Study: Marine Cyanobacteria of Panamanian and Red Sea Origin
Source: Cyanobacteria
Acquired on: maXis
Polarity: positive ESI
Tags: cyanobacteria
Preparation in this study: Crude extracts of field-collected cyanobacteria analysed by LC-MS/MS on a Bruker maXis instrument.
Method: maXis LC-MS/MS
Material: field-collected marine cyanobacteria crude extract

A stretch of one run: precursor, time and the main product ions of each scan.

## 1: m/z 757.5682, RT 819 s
757.560/1.00
754.614/0.03
754.527/0.03
645.447/0.05
587.460/0.10
586.449/0.09
585.448/0.21
504.343/0.03
503.334/0.04
502.326/0.06
501.319/0.15
490.364/0.07
489.354/0.11
474.376/0.04
467.375/0.05
293.206/0.04
292.199/0.06
291.192/0.27
264.264/0.05
251.203/0.04
155.106/0.04
105.067/0.03

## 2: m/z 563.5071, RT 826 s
563.499/1.00
561.497/0.08
561.398/0.40
560.522/0.07
548.456/0.10
336.330/0.08
282.284/0.07
171.137/0.07

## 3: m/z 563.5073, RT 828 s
563.504/1.00
561.480/0.01
561.392/0.04
560.514/0.01
560.383/0.01
549.475/0.01
548.463/0.01
292.233/0.01

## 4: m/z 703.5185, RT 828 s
703.514/1.00
701.731/0.05
701.573/0.06
701.518/0.10
701.388/0.08
700.664/0.08
700.622/0.09
700.559/0.04
699.550/0.05
684.662/0.08
591.388/0.17
480.266/0.06
479.263/0.04
476.379/0.05
461.259/0.06
367.123/0.05
290.284/0.09
207.070/0.05

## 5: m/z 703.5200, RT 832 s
701.531/0.10
701.465/0.09
700.520/0.09
699.748/0.07
699.539/0.08
647.458/0.08
593.389/0.16
592.388/0.42
591.501/0.07
591.383/1.00
480.258/0.10
479.259/0.42
461.250/0.13
440.270/0.09
393.237/0.08
367.132/0.08
286.254/0.08
278.285/0.07
236.137/0.08
190.124/0.08
159.118/0.12
112.984/0.07

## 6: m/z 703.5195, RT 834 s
701.697/0.05
701.526/0.07
701.471/0.06
700.673/0.05
700.416/0.04
647.445/0.07
593.392/0.07
592.387/0.28
591.386/1.00
517.304/0.04
480.265/0.07
479.258/0.32
462.248/0.05
461.251/0.08
368.168/0.04
367.140/0.05
322.165/0.06
291.286/0.04
290.284/0.11
286.147/0.06
278.283/0.07
245.118/0.07

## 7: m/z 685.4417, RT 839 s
685.443/1.00
591.571/0.04

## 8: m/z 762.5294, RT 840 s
762.521/0.10
760.568/0.05
726.380/0.04
666.569/0.04
666.465/0.06
665.460/0.11
664.465/0.68
663.460/1.00
610.395/0.05
608.396/0.20
607.393/0.16
552.332/0.25
551.332/0.64
497.282/0.09
496.365/0.05
496.272/0.28
495.272/0.87
441.205/0.05
440.207/0.04
439.202/0.23
102.126/0.06
100.074/0.19

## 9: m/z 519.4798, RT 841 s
519.477/1.00
517.374/0.13
516.451/0.03
330.217/0.04
191.151/0.04
161.030/0.03
149.061/0.04

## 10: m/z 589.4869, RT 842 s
589.482/1.00
587.584/0.05
587.409/0.08
547.435/0.15
334.242/0.20
333.239/0.48
291.190/0.07

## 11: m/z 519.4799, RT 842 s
519.473/1.00
517.369/0.05
517.195/0.02
516.344/0.04
451.306/0.02
331.216/0.02
144.016/0.02
143.009/0.05

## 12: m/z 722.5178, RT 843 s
686.438/0.29
685.435/1.00
664.456/0.07
663.452/0.21
607.388/0.03
551.328/0.06
496.270/0.03
495.265/0.12
439.199/0.05

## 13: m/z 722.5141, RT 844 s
686.441/0.23
685.436/1.00
664.454/0.03
663.455/0.13
551.330/0.03
496.266/0.04
495.265/0.08

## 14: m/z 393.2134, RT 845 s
393.209/1.00
391.197/0.22
391.160/0.16
347.169/0.09
151.103/0.07
149.023/0.10

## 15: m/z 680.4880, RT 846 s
678.687/0.11
678.619/0.12
678.536/0.20
678.444/0.31
677.569/0.22
677.445/0.23
664.461/0.64
663.457/0.64
660.662/0.14
608.400/0.20
607.393/0.10
553.332/0.11
552.336/0.14
551.327/0.22
496.274/0.44
495.269/1.00
440.204/0.13
439.205/0.22
383.145/0.10
305.708/0.11
264.271/0.12
146.117/0.10

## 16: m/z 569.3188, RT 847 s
569.314/1.00
567.490/0.10
567.419/0.10
567.298/0.21
567.252/0.12
566.570/0.06
566.478/0.07
566.401/0.06

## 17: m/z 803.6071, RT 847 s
803.601/0.48
801.593/0.08
801.506/0.04
801.388/0.04
800.709/0.07
800.601/0.06
663.466/0.07
632.474/0.06
622.454/0.04
523.479/0.05
425.702/0.06
147.121/0.11
146.118/1.00
136.109/0.14
122.098/0.06
100.108/0.08

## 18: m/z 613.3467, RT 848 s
613.340/1.00
611.508/0.19
611.407/0.05
611.323/0.28
610.294/0.05
597.310/0.05
597.147/0.08
565.217/0.05
333.240/0.10
291.192/0.08
142.939/0.05
